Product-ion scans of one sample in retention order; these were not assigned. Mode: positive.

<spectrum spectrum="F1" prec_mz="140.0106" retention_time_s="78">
<Mz>78.111 78.996 79.011 80.990 81.017 88.987 90.952 91.954 96.985 97.008 98.014 99.003 101.992 109.977 110.007 110.957 116.970 117.015 118.017 122.983 129.968 135.951</Mz>
<I>101 275 231 88 159 249 206 141 281 999 129 676 168 68 197 124 155 431 237 139 117 201</I>
</spectrum>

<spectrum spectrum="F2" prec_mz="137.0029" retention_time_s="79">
<Mz>73.947 74.011 76.993 77.987 79.016 86.003 86.958 86.992 87.929 87.997 88.989 95.009 95.999 96.093 97.005 99.005 104.016 107.987 115.973 116.003 116.038 120.964</Mz>
<I>44 39 35 440 91 292 47 572 68 98 43 999 974 62 116 37 261 47 38 145 43 44</I>
</spectrum>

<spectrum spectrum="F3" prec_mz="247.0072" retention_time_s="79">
<Mz>80.993 90.903 90.978 108.969 125.002 125.973 140.998 143.013 143.983 144.990 153.894 159.008 168.916 168.991 170.000 171.905 173.903 186.929 187.002 187.929 187.994 189.914</Mz>
<I>42 96 45 31 298 122 312 568 288 35 165 999 213 405 31 314 50 501 780 50 35 214</I>
</spectrum>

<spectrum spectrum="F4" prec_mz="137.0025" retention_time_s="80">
<Mz>76.998 77.985 78.993 80.085 82.971 86.001 86.992 87.927 87.993 88.993 95.009 95.979 95.999 97.007 104.014 105.016 108.011 116.009 116.997 118.906 120.003 120.048</Mz>
<I>66 105 46 28 40 168 445 43 25 33 999 21 604 120 557 35 32 150 28 35 31 27</I>
</spectrum>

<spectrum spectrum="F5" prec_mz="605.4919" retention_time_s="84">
<Mz>137.926 152.948 155.932 170.957 173.946 188.969 247.934 256.968 321.928 489.478 536.488 536.984 544.494 544.954 544.998 545.487 545.956 545.998 546.486 565.967 566.954 575.492</Mz>
<I>49 315 78 999 59 131 56 55 75 99 45 45 55 50 47 799 68 151 69 47 59 154</I>
</spectrum>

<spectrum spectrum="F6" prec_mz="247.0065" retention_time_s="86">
<Mz>90.903 99.002 118.911 125.003 125.979 140.996 143.012 143.984 153.895 159.008 161.008 168.918 168.990 171.904 171.979 177.017 186.928 186.955 187.004 188.925 189.918 204.936</Mz>
<I>78 96 61 257 78 201 438 300 157 999 55 237 279 323 70 63 283 53 476 46 51 40</I>
</spectrum>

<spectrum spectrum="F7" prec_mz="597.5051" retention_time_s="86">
<Mz>95.010 136.974 154.987 170.958 403.815 451.484 452.495 500.508 506.970 507.500 511.818 519.486 528.497 528.948 528.995 529.503 534.768 536.490 537.490 538.857 545.989 565.973</Mz>
<I>109 110 197 60 65 83 49 64 66 177 57 202 999 49 262 86 73 50 137 66 85 70</I>
</spectrum>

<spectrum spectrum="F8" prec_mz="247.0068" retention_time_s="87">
<Mz>80.993 90.903 97.006 108.913 109.977 118.908 125.001 125.973 140.994 141.016 143.013 143.984 153.893 159.007 168.918 168.992 171.906 173.903 186.929 187.005 189.916 204.938</Mz>
<I>48 76 56 109 53 44 236 117 157 53 666 435 142 999 45 305 464 49 459 595 121 46</I>
</spectrum>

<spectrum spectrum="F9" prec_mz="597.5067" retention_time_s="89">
<Mz>152.948 154.980 165.972 170.950 172.995 238.963 278.931 319.928 379.812 386.452 391.927 395.478 424.911 472.809 481.008 507.490 519.488 528.493 528.995 545.481 545.973 565.970</Mz>
<I>60 61 63 69 87 62 55 54 48 46 63 53 75 44 53 149 412 999 139 88 87 105</I>
</spectrum>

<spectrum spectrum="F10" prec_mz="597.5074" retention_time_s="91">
<Mz>95.009 136.980 152.945 154.987 170.960 172.996 307.977 321.930 358.960 368.448 472.495 489.492 498.498 507.528 519.492 519.995 528.496 528.999 529.976 537.503 545.488 545.942</Mz>
<I>85 104 65 116 240 125 50 64 50 86 52 63 111 76 238 107 999 215 59 109 53 56</I>
</spectrum>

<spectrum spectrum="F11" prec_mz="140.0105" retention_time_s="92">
<Mz>78.998 79.019 80.973 94.066 96.977 97.009 99.003 109.974 117.016 118.994 119.013 122.965 124.967 125.044 125.973 132.965</Mz>
<I>570 120 213 230 222 678 999 172 228 93 274 65 479 234 146 147</I>
</spectrum>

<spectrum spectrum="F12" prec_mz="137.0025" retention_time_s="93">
<Mz>69.987 77.987 85.973 86.003 86.991 87.927 87.997 92.992 94.988 95.009 95.095 96.000 96.994 99.004 102.954 104.014 104.960 111.015 113.016 116.006 120.966 125.008</Mz>
<I>67 129 52 452 774 77 213 56 42 999 40 782 73 76 77 393 72 51 52 248 42 46</I>
</spectrum>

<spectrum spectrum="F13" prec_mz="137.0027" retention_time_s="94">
<Mz>74.987 77.988 86.004 86.992 87.930 87.998 95.008 95.048 95.999 96.026 97.007 99.009 100.000 104.014 107.003 109.989 116.005 117.006 118.950 122.084 124.966 125.010</Mz>
<I>74 536 291 950 108 56 489 56 999 54 269 166 81 550 112 72 173 88 45 63 54 45</I>
</spectrum>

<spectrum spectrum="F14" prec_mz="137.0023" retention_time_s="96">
<Mz>76.012 76.996 77.987 78.013 78.980 78.995 79.020 80.012 86.002 86.992 87.999 95.009 95.999 101.000 102.002 102.952 104.015 105.004 108.013 116.004 119.999 125.005</Mz>
<I>73 77 444 43 35 99 39 36 225 901 46 953 785 63 59 58 999 42 53 114 49 42</I>
</spectrum>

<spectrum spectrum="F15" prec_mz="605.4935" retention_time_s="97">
<Mz>123.995 137.924 152.949 155.936 168.965 170.959 171.965 172.957 188.970 245.935 320.927 321.927 325.009 489.484 536.490 545.489 545.989 546.496 566.490 575.491 575.960 575.995</Mz>
<I>97 134 568 159 126 894 76 66 122 102 61 95 53 145 145 999 230 194 77 123 53 114</I>
</spectrum>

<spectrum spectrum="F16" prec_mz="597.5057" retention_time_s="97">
<Mz>95.000 152.948 154.989 170.957 172.995 247.930 322.931 339.939 404.485 451.496 499.417 507.496 519.497 520.002 528.497 528.997 529.193 529.487 530.024 537.503 545.966 565.961</Mz>
<I>57 125 133 84 101 80 64 60 82 126 81 111 440 134 999 357 60 151 60 209 102 132</I>
</spectrum>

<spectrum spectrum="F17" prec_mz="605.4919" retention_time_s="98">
<Mz>123.992 137.923 150.953 152.948 155.932 168.960 170.957 171.955 172.954 173.947 188.972 265.941 320.899 342.919 489.483 544.998 545.490 546.001 546.462 565.957 566.480 575.501</Mz>
<I>69 118 94 260 99 64 999 52 134 113 94 47 82 48 70 89 845 118 48 53 69 89</I>
</spectrum>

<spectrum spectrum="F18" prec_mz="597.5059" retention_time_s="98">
<Mz>154.991 190.968 244.985 247.927 321.927 405.008 424.477 451.488 453.904 453.954 489.991 498.503 499.436 507.492 519.492 525.939 528.499 528.989 529.505 537.018 537.506 545.485</Mz>
<I>135 62 73 59 66 57 58 103 77 65 58 85 58 96 397 79 999 124 86 58 287 131</I>
</spectrum>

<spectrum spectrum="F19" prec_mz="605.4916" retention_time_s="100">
<Mz>150.951 152.948 155.934 156.930 168.963 170.958 185.949 188.967 247.928 248.927 299.929 319.934 321.926 489.476 536.489 544.491 545.488 545.939 545.989 565.961 566.484 575.496</Mz>
<I>53 512 221 51 171 736 80 195 113 55 103 56 72 80 98 53 999 55 304 105 81 205</I>
</spectrum>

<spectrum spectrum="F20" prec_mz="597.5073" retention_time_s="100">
<Mz>136.974 152.948 154.986 170.964 227.011 321.924 341.952 396.795 451.490 453.936 463.495 507.501 519.494 528.497 528.997 529.505 537.505 538.495 545.473 545.949 563.976 565.961</Mz>
<I>145 110 233 90 56 73 57 62 227 83 54 206 259 999 241 73 144 58 111 96 55 135</I>
</spectrum>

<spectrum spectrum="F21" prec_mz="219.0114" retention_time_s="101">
<Mz>79.025 97.004 99.003 124.970 125.966 128.038 134.957 140.998 142.979 143.939 143.985 145.976 157.014 158.885 158.975 159.009 159.960 176.981 200.998 203.976 203.991 219.014</Mz>
<I>34 219 86 38 93 59 91 113 38 148 400 97 77 49 54 999 42 76 71 61 61 151</I>
</spectrum>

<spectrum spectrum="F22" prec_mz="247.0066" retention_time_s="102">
<Mz>90.902 108.913 109.976 124.998 125.970 126.923 140.997 143.013 143.984 144.018 153.896 157.008 159.008 168.918 168.991 171.905 173.840 186.929 187.003 189.914 191.908 204.939</Mz>
<I>198 74 90 261 59 67 255 501 423 41 212 47 999 222 345 406 50 624 714 88 42 66</I>
</spectrum>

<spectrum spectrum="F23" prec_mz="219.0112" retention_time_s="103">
<Mz>79.019 95.006 97.006 100.934 107.058 107.965 108.989 110.992 122.986 127.956 134.959 138.962 140.994 143.931 143.984 145.983 152.970 158.954 159.007 169.940 201.007 219.012</Mz>
<I>38 44 64 31 31 40 32 66 46 34 37 32 186 126 276 65 30 76 999 31 34 160</I>
</spectrum>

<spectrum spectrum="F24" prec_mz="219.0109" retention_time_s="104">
<Mz>88.965 91.052 92.969 97.008 99.004 112.999 115.019 125.972 132.062 140.998 142.975 143.929 143.984 145.983 158.957 159.007 160.012 161.968 168.936 201.002 219.012</Mz>
<I>23 27 28 133 31 23 30 94 43 44 23 111 321 94 85 999 38 36 22 69 116</I>
</spectrum>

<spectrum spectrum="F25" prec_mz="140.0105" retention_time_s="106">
<Mz>78.959 78.998 80.991 90.981 91.966 97.007 99.002 101.001 101.994 106.011 106.954 110.006 110.989 115.017 117.013 124.965 125.973 137.023</Mz>
<I>46 411 293 116 71 999 297 94 94 124 147 86 61 88 150 364 144 56</I>
</spectrum>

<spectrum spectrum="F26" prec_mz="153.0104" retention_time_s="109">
<Mz>78.996 79.020 88.995 89.902 93.990 97.008 101.014 101.102 104.994 109.013 109.985 110.019 114.002 115.018 118.018 122.969 123.009 123.976 125.041 140.979 141.019 141.986</Mz>
<I>593 179 79 47 81 999 484 99 338 81 48 164 73 47 177 217 130 66 47 267 334 60</I>
</spectrum>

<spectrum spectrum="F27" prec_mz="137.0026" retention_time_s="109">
<Mz>76.995 77.989 78.013 79.016 81.971 86.002 86.081 86.992 87.989 90.889 95.010 96.000 96.030 97.004 97.098 103.986 104.015 106.999 116.004 120.962 125.011</Mz>
<I>37 152 52 28 49 239 34 403 26 21 999 521 22 89 21 21 400 95 271 26 50</I>
</spectrum>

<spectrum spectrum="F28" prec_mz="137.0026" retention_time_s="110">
<Mz>74.011 76.999 77.985 86.003 86.992 87.994 88.016 91.949 94.956 95.009 95.998 97.006 97.993 99.006 100.983 104.014 105.006 107.001 108.997 113.020 116.972 125.012</Mz>
<I>32 42 149 315 738 110 44 59 39 999 597 109 45 38 47 481 69 100 43 52 36 56</I>
</spectrum>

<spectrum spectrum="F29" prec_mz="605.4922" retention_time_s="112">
<Mz>123.993 137.921 150.953 152.947 153.945 155.934 168.965 170.958 188.970 247.936 321.928 337.945 527.482 544.481 545.489 545.991 546.482 565.961 566.480 570.982 575.451 575.483</Mz>
<I>72 120 84 694 57 255 76 999 142 67 58 85 57 107 788 241 128 81 162 57 72 133</I>
</spectrum>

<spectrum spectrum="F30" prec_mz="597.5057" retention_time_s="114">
<Mz>95.009 136.975 152.949 154.989 155.936 155.988 170.959 321.929 339.926 451.490 453.958 472.494 489.501 498.492 507.501 519.477 528.497 529.001 529.492 537.497 545.962 565.967</Mz>
<I>51 131 52 73 61 51 164 75 61 59 65 103 69 54 177 117 999 375 231 171 110 194</I>
</spectrum>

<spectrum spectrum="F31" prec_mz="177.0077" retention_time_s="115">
<Mz>76.998 77.988 86.003 86.992 87.995 95.009 96.006 97.004 104.014 105.012 106.013 107.002 108.995 116.006 117.004 118.001 120.958 125.011 126.008 138.002 147.006 156.976</Mz>
<I>55 39 264 82 72 999 253 73 262 98 39 21 36 200 176 64 24 63 52 25 85 35</I>
</spectrum>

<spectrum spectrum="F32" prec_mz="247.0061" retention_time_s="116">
<Mz>90.902 99.002 108.915 109.978 125.003 125.974 126.927 140.999 143.012 143.983 153.895 159.007 168.921 168.993 171.905 171.977 173.903 177.021 186.930 187.003 189.917 204.937</Mz>
<I>55 71 113 36 232 62 59 225 392 227 270 999 260 309 315 39 73 51 653 571 110 77</I>
</spectrum>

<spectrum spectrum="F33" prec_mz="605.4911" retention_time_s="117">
<Mz>123.992 137.924 152.948 155.936 170.958 171.962 172.954 173.947 188.969 245.936 247.935 319.935 454.941 533.229 536.478 545.489 545.993 546.488 565.970 566.487 575.496 575.986</Mz>
<I>66 66 558 87 977 122 67 104 348 63 57 93 57 56 165 999 250 218 184 175 224 92</I>
</spectrum>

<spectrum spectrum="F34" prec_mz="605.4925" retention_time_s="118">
<Mz>137.922 152.948 155.935 168.962 170.958 171.958 172.957 173.940 247.933 299.932 321.932 433.943 536.483 545.000 545.487 545.988 546.484 565.963 566.497 575.491 575.986 576.487</Mz>
<I>84 417 184 106 999 105 78 100 243 88 155 184 98 69 761 159 112 116 74 220 73 105</I>
</spectrum>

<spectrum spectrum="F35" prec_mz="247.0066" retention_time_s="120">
<Mz>78.995 80.988 90.903 99.004 108.913 109.976 125.001 140.995 143.012 143.985 144.015 153.894 159.008 161.996 168.919 168.992 171.904 171.978 186.930 187.003 189.919 204.938</Mz>
<I>61 47 182 82 126 38 275 151 328 272 47 164 999 58 161 268 392 66 639 606 43 78</I>
</spectrum>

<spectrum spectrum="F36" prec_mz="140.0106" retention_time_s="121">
<Mz>78.997 80.979 80.992 87.988 88.992 90.986 92.972 96.876 96.972 97.009 99.003 106.956 113.018 117.016 119.021 120.998 122.985 124.966 124.999 125.952 125.973 127.948</Mz>
<I>436 92 175 115 179 89 98 111 113 999 863 141 113 116 94 72 74 146 151 77 104 112</I>
</spectrum>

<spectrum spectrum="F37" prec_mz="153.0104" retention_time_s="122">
<Mz>78.995 88.959 92.008 97.008 101.013 104.959 104.993 106.973 108.991 109.013 110.016 113.013 116.987 118.014 123.009 132.016 140.981 141.016 141.989 143.966 148.982 150.963</Mz>
<I>308 97 62 999 253 162 63 133 148 186 109 68 71 117 106 177 342 205 157 79 68 238</I>
</spectrum>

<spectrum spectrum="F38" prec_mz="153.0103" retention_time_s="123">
<Mz>74.930 78.997 88.964 88.993 90.947 90.998 97.006 101.015 104.964 104.994 105.967 109.011 110.017 113.998 118.018 118.943 121.996 122.961 123.009 140.981 141.017 141.989</Mz>
<I>66 276 86 159 74 90 999 79 73 204 80 289 171 127 307 97 70 85 86 548 270 114</I>
</spectrum>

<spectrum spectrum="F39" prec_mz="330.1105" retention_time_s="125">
<Mz>91.056 93.071 98.974 107.086 109.102 116.986 124.991 135.118 143.003 158.996 161.011 177.008 195.004 201.008 219.016 234.990 249.031 252.096 267.039 291.041 309.047 327.041</Mz>
<I>202 281 682 427 730 597 326 214 228 434 246 477 295 354 433 205 581 174 227 999 600 177</I>
</spectrum>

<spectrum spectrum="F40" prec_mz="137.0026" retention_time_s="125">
<Mz>71.009 77.003 77.985 78.989 79.014 86.005 86.074 86.992 87.048 87.929 87.994 95.010 95.084 95.997 99.004 102.968 104.015 105.013 106.995 116.008 118.989 125.015</Mz>
<I>76 41 51 36 56 242 56 844 44 87 52 999 69 659 87 46 632 96 89 273 51 124</I>
</spectrum>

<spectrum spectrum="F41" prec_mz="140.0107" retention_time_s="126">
<Mz>76.963 78.957 78.996 79.982 88.000 90.987 97.008 99.002 101.998 106.011 108.969 109.002 110.015 114.996 115.022 117.013 119.013 121.991 122.972 124.962 125.004 126.008</Mz>
<I>131 68 812 113 88 75 999 412 155 188 204 129 242 114 125 81 130 79 287 322 279 80</I>
</spectrum>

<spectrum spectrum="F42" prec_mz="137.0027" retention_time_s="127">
<Mz>77.986 78.012 78.992 86.002 86.068 86.991 87.999 95.009 95.998 97.001 99.005 100.983 102.950 103.975 104.015 109.989 116.006 117.007 118.000 118.952 122.971 125.014</Mz>
<I>144 27 35 157 25 560 158 999 386 95 25 30 31 34 420 22 180 25 42 39 28 49</I>
</spectrum>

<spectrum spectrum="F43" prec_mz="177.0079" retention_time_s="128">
<Mz>76.997 77.986 78.991 86.003 86.995 87.994 95.009 96.006 97.002 97.998 104.014 105.014 106.011 108.995 116.006 117.003 118.001 125.012 126.009 146.009 147.005 174.985</Mz>
<I>75 29 39 357 88 68 999 388 67 28 380 86 27 40 130 93 132 95 48 39 97 28</I>
</spectrum>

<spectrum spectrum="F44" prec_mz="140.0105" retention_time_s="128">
<Mz>70.000 76.961 78.996 80.991 88.991 90.990 92.057 92.985 94.079 97.008 99.004 106.006 106.978 110.011 118.015 118.991 122.016 124.967 124.987 125.003 126.878 129.968</Mz>
<I>69 60 267 273 163 58 46 45 87 999 836 52 48 148 49 73 45 219 90 159 66 56</I>
</spectrum>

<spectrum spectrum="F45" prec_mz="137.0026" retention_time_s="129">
<Mz>74.099 77.985 78.990 85.965 86.004 86.992 87.925 87.999 91.982 95.010 95.073 95.998 97.007 98.970 104.015 107.988 108.009 110.997 116.007 118.994 120.965 125.010</Mz>
<I>56 164 56 33 347 679 54 54 46 999 38 727 62 35 371 32 37 30 256 40 30 92</I>
</spectrum>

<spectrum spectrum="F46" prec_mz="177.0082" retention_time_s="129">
<Mz>77.990 86.003 86.995 87.996 91.054 95.009 95.050 96.003 97.004 104.014 105.014 106.999 108.000 116.006 117.004 118.000 125.011 126.008 127.008 138.995 146.007 147.006</Mz>
<I>40 336 128 55 39 999 29 290 78 474 99 40 32 225 177 109 80 29 25 26 52 65</I>
</spectrum>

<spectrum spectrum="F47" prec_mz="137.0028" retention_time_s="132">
<Mz>77.986 79.064 86.003 86.934 86.992 87.021 87.930 89.986 94.902 95.009 95.999 97.007 99.006 100.001 102.954 104.015 105.003 108.077 110.012 116.006 122.068 125.011</Mz>
<I>301 28 210 29 999 63 69 24 24 875 762 65 115 31 60 517 31 32 26 113 26 105</I>
</spectrum>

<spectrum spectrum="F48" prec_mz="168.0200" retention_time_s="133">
<Mz>86.016 87.018 88.008 91.985 92.978 92.993 95.009 96.026 100.001 101.005 101.998 102.971 102.997 108.017 109.006 110.008 111.005 112.008 117.023 138.019 138.992 151.998</Mz>
<I>74 135 108 159 88 120 93 144 764 387 666 94 65 999 421 168 271 144 88 213 159 104</I>
</spectrum>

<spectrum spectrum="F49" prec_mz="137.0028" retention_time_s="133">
<Mz>76.995 77.987 78.012 78.980 85.983 86.003 86.993 87.928 87.997 90.952 94.028 94.122 95.009 95.999 97.004 102.956 104.014 109.988 116.006 118.946 118.990 120.961</Mz>
<I>72 145 25 61 53 417 876 43 57 23 24 25 999 615 62 43 387 33 133 40 23 22</I>
</spectrum>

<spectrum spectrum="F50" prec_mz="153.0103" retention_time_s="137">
<Mz>74.930 78.996 79.017 89.061 90.943 90.979 97.008 101.015 104.995 108.991 109.012 110.001 110.019 115.021 122.944 122.970 123.009 127.000 140.012 140.979 141.017 141.985</Mz>
<I>125 411 168 159 139 135 999 331 480 587 377 112 512 111 166 339 400 254 128 514 733 151</I>
</spectrum>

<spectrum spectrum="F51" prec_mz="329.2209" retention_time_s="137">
<Mz>70.064 72.082 85.027 93.072 95.084 111.080 127.112 130.096 149.997 155.106 156.113 163.039 174.190 175.119 188.930 189.013 194.983 208.172 237.054 274.104 312.190 329.216</Mz>
<I>224 176 149 246 481 171 206 566 159 837 153 493 196 392 274 168 185 206 138 168 153 999</I>
</spectrum>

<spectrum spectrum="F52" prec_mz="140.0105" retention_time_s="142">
<Mz>78.993 79.985 80.992 84.948 90.985 92.974 97.008 99.003 104.960 106.966 110.010 111.995 117.013 120.013 124.964</Mz>
<I>138 181 85 105 341 152 999 880 105 168 417 95 451 166 315</I>
</spectrum>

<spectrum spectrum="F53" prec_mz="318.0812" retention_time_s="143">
<Mz>84.959 93.071 98.977 102.969 119.050 120.981 128.987 134.979 135.043 138.991 147.045 162.975 163.041 171.000 176.988 180.985 197.978 198.996 216.034 237.006 240.993 273.032</Mz>
<I>999 73 123 175 91 133 89 80 128 86 122 276 388 162 76 807 113 324 96 123 175 84</I>
</spectrum>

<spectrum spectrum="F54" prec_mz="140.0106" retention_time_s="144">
<Mz>78.995 79.017 80.993 88.995 97.008 97.998 99.003 101.993 104.958 106.954 106.994 109.979 110.007 110.033 116.998 117.014 118.992 119.017 122.976 124.962 125.008 134.973</Mz>
<I>509 62 164 74 379 64 999 98 58 61 69 74 105 60 74 115 65 154 196 129 121 71</I>
</spectrum>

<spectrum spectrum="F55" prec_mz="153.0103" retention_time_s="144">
<Mz>72.934 74.929 78.993 79.017 80.004 88.991 90.951 90.984 97.008 101.014 104.997 106.978 106.995 108.989 109.099 110.019 112.000 123.009 132.013 140.980 141.017 141.988</Mz>
<I>98 88 381 169 142 308 90 104 999 300 217 200 105 234 150 443 127 304 121 644 928 403</I>
</spectrum>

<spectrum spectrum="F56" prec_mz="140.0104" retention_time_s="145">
<Mz>78.997 80.991 88.993 90.981 92.980 94.974 97.008 99.002 101.005 101.997 109.978 111.069 117.015 118.995 119.013 122.949 122.980 124.964 125.002 125.951 125.973 126.994</Mz>
<I>317 149 53 40 51 74 999 667 66 135 43 62 92 46 37 38 42 406 83 42 45 54</I>
</spectrum>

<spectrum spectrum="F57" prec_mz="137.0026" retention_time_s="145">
<Mz>76.997 77.988 78.990 80.011 80.992 86.004 86.993 87.982 93.120 95.009 95.998 97.003 99.006 104.014 107.099 107.992 108.010 116.008 120.004 120.962 125.010 129.008</Mz>
<I>43 242 48 46 41 320 974 55 56 999 784 88 44 681 56 40 82 94 72 56 190 39</I>
</spectrum>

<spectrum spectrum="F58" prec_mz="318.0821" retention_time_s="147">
<Mz>84.957 89.038 98.975 102.971 107.049 116.988 117.032 134.978 135.045 145.030 152.989 158.997 162.975 163.039 164.046 171.000 173.049 180.986 195.008 198.995 215.063 255.020</Mz>
<I>459 235 143 138 114 145 126 74 559 92 147 95 141 999 115 108 86 484 95 148 122 139</I>
</spectrum>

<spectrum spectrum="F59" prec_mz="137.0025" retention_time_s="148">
<Mz>74.011 74.978 76.998 77.987 78.013 78.981 79.984 80.994 86.004 86.992 88.010 95.009 95.999 97.007 99.005 104.015 106.013 109.013 109.987 116.007 120.961 125.012</Mz>
<I>91 47 134 466 41 27 22 23 380 898 35 999 695 134 60 531 46 40 21 170 37 23</I>
</spectrum>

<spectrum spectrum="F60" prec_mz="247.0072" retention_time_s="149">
<Mz>90.903 99.006 108.913 109.977 125.002 125.972 127.987 131.099 140.996 143.014 143.984 153.897 157.010 159.008 168.920 168.992 171.905 171.979 186.929 187.003 189.916 204.940</Mz>
<I>225 38 82 70 197 39 53 43 128 700 444 176 49 999 181 404 320 40 656 886 180 56</I>
</spectrum>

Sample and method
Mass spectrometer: Maxis II HD Bruker q-TOF
Study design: A library of pure natural product standards isolated from various species was analyzed by untargeted LC-MS/MS in positive ion mode to build spectral libraries. of 96-well plates were pooled by column, and blank runs are included.
Preparation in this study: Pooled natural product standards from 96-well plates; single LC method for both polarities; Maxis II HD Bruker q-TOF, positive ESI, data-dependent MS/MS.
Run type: standard
Dataset: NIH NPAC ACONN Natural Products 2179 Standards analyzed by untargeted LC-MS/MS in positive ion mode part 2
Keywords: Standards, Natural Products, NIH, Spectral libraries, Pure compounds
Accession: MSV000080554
